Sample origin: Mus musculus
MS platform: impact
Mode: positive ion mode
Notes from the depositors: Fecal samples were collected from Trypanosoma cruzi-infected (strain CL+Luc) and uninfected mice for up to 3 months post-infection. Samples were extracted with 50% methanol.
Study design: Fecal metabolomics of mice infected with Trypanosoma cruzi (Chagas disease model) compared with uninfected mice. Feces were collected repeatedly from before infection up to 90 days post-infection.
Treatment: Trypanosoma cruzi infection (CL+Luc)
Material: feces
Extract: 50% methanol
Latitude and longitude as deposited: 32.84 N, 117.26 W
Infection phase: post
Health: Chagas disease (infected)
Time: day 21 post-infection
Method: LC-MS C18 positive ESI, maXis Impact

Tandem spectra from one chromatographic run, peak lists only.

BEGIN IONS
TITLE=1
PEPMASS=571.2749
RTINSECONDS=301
553.252 999
569.246 764
355.266 506
527.199 431
554.255 347
471.311 328
535.242 238
447.243 228
545.208 205
411.227 202
429.232 184
551.234 160
356.268 160
522.277 158
528.202 115
517.231 104
529.208 102
373.272 101
END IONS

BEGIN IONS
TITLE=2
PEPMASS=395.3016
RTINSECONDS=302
330.244 999
377.283 969
359.272 863
147.085 766
163.079 728
245.193 682
151.080 588
273.188 469
360.258 461
175.115 456
157.105 375
255.179 357
161.101 334
175.079 314
227.182 301
123.121 287
203.111 277
70.071 261
END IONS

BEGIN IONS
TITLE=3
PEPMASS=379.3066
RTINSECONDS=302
362.271 999
344.261 851
361.289 555
72.087 499
245.194 426
95.090 415
109.106 383
147.085 378
154.091 318
93.075 312
263.203 290
113.066 275
161.137 271
194.123 262
135.084 257
119.090 248
227.183 247
159.122 243
END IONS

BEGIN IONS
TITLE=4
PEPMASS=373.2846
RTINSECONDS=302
228.051 999
355.266 440
213.167 218
229.054 143
147.121 132
157.105 131
159.121 130
133.105 118
145.106 99
119.089 94
121.107 92
105.076 85
356.267 81
241.201 79
171.119 76
109.105 75
185.135 74
107.089 73
END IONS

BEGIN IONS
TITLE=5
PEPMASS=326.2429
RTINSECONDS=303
324.234 999
86.102 556
133.106 448
132.106 425
93.075 246
149.136 215
159.121 204
135.121 202
151.115 200
177.131 194
107.090 178
91.059 148
105.074 127
79.061 117
131.090 106
83.055 82
119.090 78
117.074 77
END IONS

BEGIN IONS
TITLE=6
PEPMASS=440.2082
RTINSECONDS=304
177.059 999
145.032 536
308.070 236
178.060 142
351.089 124
117.038 118
149.063 115
146.036 65
309.075 64
325.107 64
422.164 60
216.081 47
163.042 36
159.119 34
337.236 32
147.049 31
175.041 29
151.077 27
END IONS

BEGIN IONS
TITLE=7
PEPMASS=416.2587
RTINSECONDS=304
230.124 999
302.145 405
132.015 399
187.083 216
303.148 105
161.135 95
231.123 91
184.119 86
381.314 77
133.106 69
213.164 64
126.132 63
259.106 56
247.090 53
135.121 53
147.120 51
213.100 51
159.120 50
END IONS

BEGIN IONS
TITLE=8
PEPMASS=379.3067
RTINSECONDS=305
361.288 999
344.261 970
273.188 410
245.193 408
175.079 375
147.085 364
163.079 363
151.079 295
175.115 272
161.100 229
255.177 214
362.289 211
345.265 208
203.110 184
290.214 175
189.094 166
81.076 146
185.100 145
END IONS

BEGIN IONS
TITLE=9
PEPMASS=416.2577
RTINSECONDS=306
230.124 999
132.016 578
302.145 428
187.082 366
161.136 175
381.320 145
86.012 124
109.105 118
133.107 114
303.148 109
135.121 108
159.123 107
107.090 96
231.127 94
351.187 92
95.092 90
184.121 87
399.328 87
END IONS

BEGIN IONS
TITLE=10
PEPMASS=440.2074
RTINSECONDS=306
177.059 999
145.034 470
333.172 151
308.068 150
178.062 139
216.079 110
351.090 96
117.038 94
149.063 71
352.090 64
149.100 55
309.076 54
422.166 52
109.107 52
159.122 50
135.119 49
325.110 47
206.127 46
END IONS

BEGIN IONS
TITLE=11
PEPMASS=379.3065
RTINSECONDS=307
344.261 999
361.288 979
147.084 463
245.193 412
273.188 404
163.079 398
175.079 365
151.079 305
175.116 276
161.100 240
255.178 215
203.110 212
227.183 205
345.264 188
362.289 187
185.100 180
290.215 173
135.085 166
END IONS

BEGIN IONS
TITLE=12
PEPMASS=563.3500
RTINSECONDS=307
438.324 999
126.026 321
439.327 305
277.219 243
437.340 142
144.107 128
85.034 116
379.250 94
402.234 80
135.121 65
384.222 65
121.105 65
278.224 62
361.240 56
440.332 48
162.118 45
259.209 43
413.305 38
END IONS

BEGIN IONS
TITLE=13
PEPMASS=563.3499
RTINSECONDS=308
438.324 999
126.026 455
439.326 325
277.219 285
437.339 174
85.034 160
144.106 154
379.249 97
121.106 95
135.121 93
384.222 84
402.233 81
361.241 58
259.209 51
162.117 49
278.222 47
440.331 43
147.122 42
END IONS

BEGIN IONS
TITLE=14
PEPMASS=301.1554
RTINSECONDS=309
199.993 999
181.982 789
85.034 606
162.116 363
163.972 309
218.003 278
144.105 141
182.986 55
200.995 55
240.998 46
292.055 46
278.037 44
301.156 44
163.120 39
201.986 38
220.004 38
81.075 37
102.096 37
END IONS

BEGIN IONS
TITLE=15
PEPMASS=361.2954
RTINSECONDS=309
344.261 999
147.085 790
151.080 592
163.079 563
175.080 501
245.193 497
273.186 482
81.076 410
161.100 392
175.114 333
255.180 296
135.084 282
157.104 282
185.100 238
129.074 233
149.101 231
123.121 226
203.110 226
END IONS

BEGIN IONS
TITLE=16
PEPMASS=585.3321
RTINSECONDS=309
148.008 999
526.245 360
401.232 297
316.227 222
424.214 174
456.239 139
144.107 139
527.250 119
400.248 91
147.049 76
402.237 75
437.174 64
425.220 49
317.231 48
457.245 46
149.012 42
150.005 40
487.272 37
END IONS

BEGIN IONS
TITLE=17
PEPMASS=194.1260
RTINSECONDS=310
152.111 999
92.055 480
134.100 229
135.049 150
153.114 74
107.053 71
132.087 67
119.077 61
117.073 58
91.061 58
79.061 51
106.069 50
107.089 39
93.063 37
118.069 36
115.059 31
65.046 30
180.104 29
END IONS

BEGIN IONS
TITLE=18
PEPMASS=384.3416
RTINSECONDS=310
348.293 999
365.319 429
349.295 305
366.322 203
72.087 190
95.090 107
133.105 74
330.282 69
135.121 64
232.121 59
109.106 57
147.118 52
149.138 49
123.121 46
81.076 45
119.089 44
107.089 40
85.035 38
END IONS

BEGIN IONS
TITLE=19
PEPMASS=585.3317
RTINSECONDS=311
148.008 999
147.048 441
526.246 411
401.233 311
424.217 218
316.226 203
437.168 190
527.251 162
144.106 138
420.147 129
456.239 119
400.250 111
402.236 106
457.246 85
583.268 84
425.218 79
487.274 75
149.011 71
END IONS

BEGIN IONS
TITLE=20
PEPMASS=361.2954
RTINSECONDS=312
324.293 999
341.316 461
325.296 233
344.262 215
147.083 188
163.080 175
95.090 167
109.106 158
105.075 133
306.280 126
72.086 124
175.079 123
342.323 116
245.192 113
129.073 108
151.079 97
161.101 97
143.090 91
END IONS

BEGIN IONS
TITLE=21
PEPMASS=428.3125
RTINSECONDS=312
85.034 999
249.189 757
144.106 534
121.106 478
213.167 335
351.220 327
137.101 327
231.177 305
147.122 304
203.183 271
133.104 260
119.090 202
333.211 197
145.106 196
159.121 193
151.116 183
413.309 170
95.090 154
END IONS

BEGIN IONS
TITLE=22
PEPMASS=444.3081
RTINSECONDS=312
130.054 999
148.065 965
84.050 386
102.060 359
109.106 142
149.067 126
121.104 117
279.236 100
131.055 95
107.091 93
142.128 91
216.080 88
251.181 88
147.120 74
123.122 71
155.112 69
135.120 67
159.120 67
END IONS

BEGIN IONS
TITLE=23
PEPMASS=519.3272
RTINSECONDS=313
447.295 999
448.298 255
215.122 81
197.133 71
517.349 56
328.204 51
197.112 47
227.157 39
171.096 35
158.088 31
449.296 30
169.138 30
200.147 23
199.090 22
END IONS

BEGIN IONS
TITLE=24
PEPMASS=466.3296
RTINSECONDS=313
305.214 999
123.049 874
85.034 548
447.243 315
306.219 251
407.245 218
277.218 208
144.107 111
124.052 101
429.238 88
163.078 73
446.279 69
159.122 62
355.266 61
408.247 57
278.225 57
149.065 53
193.124 49
END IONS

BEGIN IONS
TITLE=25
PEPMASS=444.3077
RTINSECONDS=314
130.054 999
148.065 895
84.050 278
102.059 267
138.096 265
251.180 120
279.232 107
109.106 91
149.067 72
131.057 65
95.091 64
122.064 62
107.089 56
121.104 48
207.153 47
81.075 44
428.251 44
177.059 42
END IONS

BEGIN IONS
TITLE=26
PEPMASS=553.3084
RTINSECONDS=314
85.034 999
331.194 716
144.106 631
130.090 452
274.115 340
122.032 317
131.091 284
145.107 280
183.068 245
376.250 204
187.154 191
201.169 174
332.194 164
164.043 160
229.162 160
130.053 149
243.150 147
105.075 143
END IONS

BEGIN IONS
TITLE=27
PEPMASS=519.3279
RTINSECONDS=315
447.294 999
448.298 250
449.300 35
517.349 26
260.188 24
215.122 22
END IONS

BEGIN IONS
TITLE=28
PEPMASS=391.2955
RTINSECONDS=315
355.265 999
159.121 758
133.105 396
105.074 325
145.106 299
337.258 296
147.121 290
199.153 244
161.137 230
356.268 226
135.120 214
121.105 196
173.137 181
373.280 174
187.153 158
195.143 150
157.105 147
177.132 136
END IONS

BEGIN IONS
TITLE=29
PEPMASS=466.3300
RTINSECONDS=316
305.214 999
123.049 952
85.034 685
277.220 354
447.245 350
407.244 286
306.216 279
422.202 202
408.251 181
149.066 180
248.162 179
144.106 169
159.118 133
429.230 132
137.066 119
437.280 118
81.074 117
445.226 116
END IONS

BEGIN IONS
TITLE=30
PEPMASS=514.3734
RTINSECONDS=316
447.295 999
259.183 658
131.075 424
287.178 245
112.116 193
146.101 114
229.158 73
260.185 72
189.115 62
103.080 58
288.181 55
370.245 43
117.094 38
188.074 36
116.074 33
389.250 33
132.078 32
170.104 29
END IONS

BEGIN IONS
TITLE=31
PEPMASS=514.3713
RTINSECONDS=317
447.295 999
259.184 512
131.075 361
112.117 176
287.179 164
146.101 136
103.079 79
260.184 57
188.076 53
117.095 51
370.243 46
288.181 29
229.157 28
247.159 28
132.080 26
512.307 25
85.071 22
104.082 21
END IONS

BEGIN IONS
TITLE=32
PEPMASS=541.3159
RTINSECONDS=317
251.179 999
279.174 536
138.095 469
426.242 241
263.143 223
162.116 222
116.075 191
252.183 175
466.317 155
207.153 132
280.177 128
398.245 97
227.107 94
120.085 94
498.491 88
235.147 72
442.487 69
451.497 67
END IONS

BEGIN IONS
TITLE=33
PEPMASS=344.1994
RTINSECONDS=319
239.149 999
222.188 283
155.147 152
223.174 116
240.151 110
139.026 103
240.197 97
284.169 71
88.045 63
81.075 56
95.091 54
238.170 45
219.143 44
258.157 41
262.181 37
298.187 36
101.047 31
121.107 29
END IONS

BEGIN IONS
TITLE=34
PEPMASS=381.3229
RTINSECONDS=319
163.152 999
121.105 535
346.280 389
95.089 375
107.090 338
363.302 309
81.075 260
144.107 257
109.107 226
145.106 215
137.137 195
163.077 189
135.120 165
147.084 163
364.288 163
93.074 152
181.163 152
139.117 151
END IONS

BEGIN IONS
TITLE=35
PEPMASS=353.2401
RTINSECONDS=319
179.038 999
335.192 184
180.042 96
351.213 83
120.048 53
121.108 43
317.183 42
END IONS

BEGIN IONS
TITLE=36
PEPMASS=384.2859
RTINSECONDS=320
163.152 999
121.105 592
107.090 388
144.106 332
181.163 321
93.075 264
95.091 229
85.033 210
163.081 181
347.282 181
81.076 155
151.079 121
145.106 120
137.136 117
364.304 113
346.278 108
109.106 107
79.060 101
END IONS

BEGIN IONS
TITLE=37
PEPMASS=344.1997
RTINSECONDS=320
239.149 999
222.188 430
240.152 230
155.147 159
240.202 101
139.025 94
121.000 93
95.091 76
280.174 73
81.077 68
237.138 66
161.136 65
284.171 64
147.122 63
175.152 55
195.177 53
263.152 52
109.106 51
END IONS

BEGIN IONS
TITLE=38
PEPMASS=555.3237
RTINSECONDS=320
130.054 999
189.168 927
144.106 668
333.209 495
119.090 485
85.034 481
164.041 397
122.031 380
130.091 320
105.075 309
553.296 294
91.059 282
243.148 270
133.105 240
183.069 214
426.273 198
394.298 185
162.027 159
END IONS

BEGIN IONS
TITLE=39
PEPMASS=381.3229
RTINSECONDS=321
346.276 999
363.303 900
151.079 544
275.203 419
163.079 416
292.230 318
364.307 226
347.280 214
135.085 189
163.151 188
175.116 177
257.192 160
147.086 146
247.209 136
121.106 135
72.087 130
165.093 118
131.089 100
END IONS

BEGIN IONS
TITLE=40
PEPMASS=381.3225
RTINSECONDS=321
346.276 999
363.303 896
151.080 680
163.080 570
275.204 395
292.231 300
364.308 235
135.085 222
347.278 198
175.116 192
247.210 187
147.085 166
257.194 135
165.094 134
164.081 117
121.105 102
163.152 99
149.101 93
END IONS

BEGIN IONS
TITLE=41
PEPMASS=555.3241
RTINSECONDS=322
130.054 999
333.209 776
189.168 754
85.033 499
144.105 481
119.090 361
553.299 350
122.031 332
164.043 299
130.091 272
105.075 261
334.212 259
243.150 252
426.265 233
160.047 231
147.121 227
394.296 193
133.104 187
END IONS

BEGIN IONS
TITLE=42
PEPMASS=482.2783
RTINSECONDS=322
176.111 999
289.194 863
335.192 693
353.202 564
188.147 408
158.101 308
317.185 205
169.138 189
245.168 189
335.240 178
290.196 177
86.102 158
160.080 151
177.116 125
336.195 123
279.174 104
120.085 92
354.204 90
END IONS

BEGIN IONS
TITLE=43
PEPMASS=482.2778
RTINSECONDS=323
176.111 999
289.194 761
335.192 554
353.202 493
158.100 405
188.147 395
245.168 195
86.102 193
317.185 178
290.197 178
169.137 164
160.080 138
177.114 137
336.195 119
279.173 101
120.085 93
132.085 91
335.240 83
END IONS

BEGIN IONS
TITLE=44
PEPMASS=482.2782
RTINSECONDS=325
335.192 999
353.202 779
176.111 597
289.194 512
188.147 320
317.180 232
158.101 197
336.193 184
241.158 160
354.207 153
169.138 140
86.103 129
245.168 114
177.113 107
290.197 106
160.080 77
335.236 72
279.173 62
END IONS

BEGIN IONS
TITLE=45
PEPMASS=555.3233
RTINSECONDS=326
333.209 999
130.053 595
144.105 418
189.169 393
85.033 350
119.090 298
130.090 250
454.306 246
394.294 224
133.105 222
334.210 218
164.042 189
553.263 178
203.183 168
274.120 168
93.074 164
183.067 151
122.032 137
END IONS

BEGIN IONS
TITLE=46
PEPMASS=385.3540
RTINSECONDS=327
350.308 999
367.335 424
351.313 162
368.335 105
383.242 98
95.092 85
72.087 73
332.298 73
121.105 70
93.075 53
135.121 48
163.153 44
371.261 42
159.121 40
341.201 37
147.122 35
107.090 34
109.106 33
END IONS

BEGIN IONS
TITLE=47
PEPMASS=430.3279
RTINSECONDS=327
355.265 999
356.269 979
85.034 715
287.227 477
411.225 273
144.106 266
413.306 254
325.241 228
357.272 191
95.090 188
223.208 184
145.105 182
159.122 175
213.168 141
133.104 140
338.261 136
131.089 131
205.199 120
END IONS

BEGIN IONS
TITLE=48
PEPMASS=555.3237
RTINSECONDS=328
85.034 999
333.209 930
130.090 518
144.106 500
189.168 329
203.183 304
274.114 293
164.042 271
183.069 268
122.031 262
133.105 256
119.090 252
334.212 194
231.177 163
426.268 163
394.297 158
378.265 146
243.149 141
END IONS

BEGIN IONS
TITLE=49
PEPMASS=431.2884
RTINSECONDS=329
355.264 999
429.233 354
356.270 308
85.034 286
411.224 255
159.119 151
357.271 149
412.231 128
395.293 127
413.312 124
227.186 121
107.090 117
145.105 117
393.214 115
95.090 98
254.207 92
213.165 87
135.121 83
END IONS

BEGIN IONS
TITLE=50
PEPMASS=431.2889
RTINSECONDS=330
355.267 999
429.260 712
85.034 598
356.266 407
109.106 405
411.222 360
357.271 327
316.158 324
413.307 280
287.222 268
119.089 243
273.119 234
159.119 230
135.121 213
145.106 208
213.164 207
395.299 207
95.092 196
END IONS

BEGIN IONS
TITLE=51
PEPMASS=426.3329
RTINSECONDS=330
355.265 999
356.268 238
373.276 125
245.157 87
227.182 76
213.168 76
147.121 71
159.122 69
145.106 67
109.107 49
161.137 49
261.189 49
255.210 48
371.260 48
199.155 46
95.091 45
133.105 43
337.256 43
END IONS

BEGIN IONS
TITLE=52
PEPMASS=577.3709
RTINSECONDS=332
505.336 999
506.339 290
507.344 40
575.329 29
289.190 27
142.940 26
455.312 23
END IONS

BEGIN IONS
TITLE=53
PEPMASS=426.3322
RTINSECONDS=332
355.266 999
356.267 271
373.276 100
121.107 97
149.136 94
213.167 90
199.150 88
159.118 85
337.254 84
247.173 77
145.103 75
254.208 70
227.145 69
320.250 63
119.090 61
227.183 55
107.091 54
175.119 53
END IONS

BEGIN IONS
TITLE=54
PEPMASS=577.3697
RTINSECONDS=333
505.336 999
506.339 293
507.340 39
142.942 21
END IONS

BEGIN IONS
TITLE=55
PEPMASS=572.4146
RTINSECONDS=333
131.075 999
505.335 747
103.081 120
132.077 109
471.279 103
489.288 90
142.942 76
492.334 69
189.118 64
453.298 56
175.137 53
117.096 53
505.265 49
472.287 48
570.254 43
247.154 39
149.135 37
555.380 37
END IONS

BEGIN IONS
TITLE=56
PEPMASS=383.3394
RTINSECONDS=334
109.105 999
95.091 869
183.178 394
165.168 308
81.075 287
348.292 253
144.106 219
123.121 209
365.321 149
366.305 147
97.107 139
83.091 134
327.221 134
85.034 129
363.295 121
350.305 112
346.281 102
367.332 88
END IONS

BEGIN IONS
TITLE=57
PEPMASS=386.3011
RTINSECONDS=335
95.091 999
109.106 837
183.178 525
165.168 480
144.106 299
123.121 270
81.075 205
83.092 183
85.034 117
327.219 95
97.106 91
67.061 88
96.094 82
110.108 69
145.055 65
184.181 63
166.171 45
207.178 28
END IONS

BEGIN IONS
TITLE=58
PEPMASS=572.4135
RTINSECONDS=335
505.335 999
131.074 939
103.081 202
132.077 138
471.283 120
117.096 96
189.118 86
142.944 85
483.304 66
570.247 60
492.333 59
472.280 52
175.138 45
200.112 41
489.298 37
453.300 36
455.318 35
569.350 34
END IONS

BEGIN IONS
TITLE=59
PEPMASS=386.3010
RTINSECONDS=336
95.090 999
109.106 905
183.178 477
165.168 384
123.121 261
144.106 256
81.076 244
83.091 162
97.106 106
85.034 98
369.245 81
96.094 77
67.060 69
110.109 63
327.221 56
184.181 55
166.173 54
311.204 53
END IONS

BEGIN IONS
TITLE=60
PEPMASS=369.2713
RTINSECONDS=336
367.249 999
355.264 460
334.311 354
351.344 340
332.296 337
145.105 329
199.152 310
105.075 283
213.166 220
131.091 212
END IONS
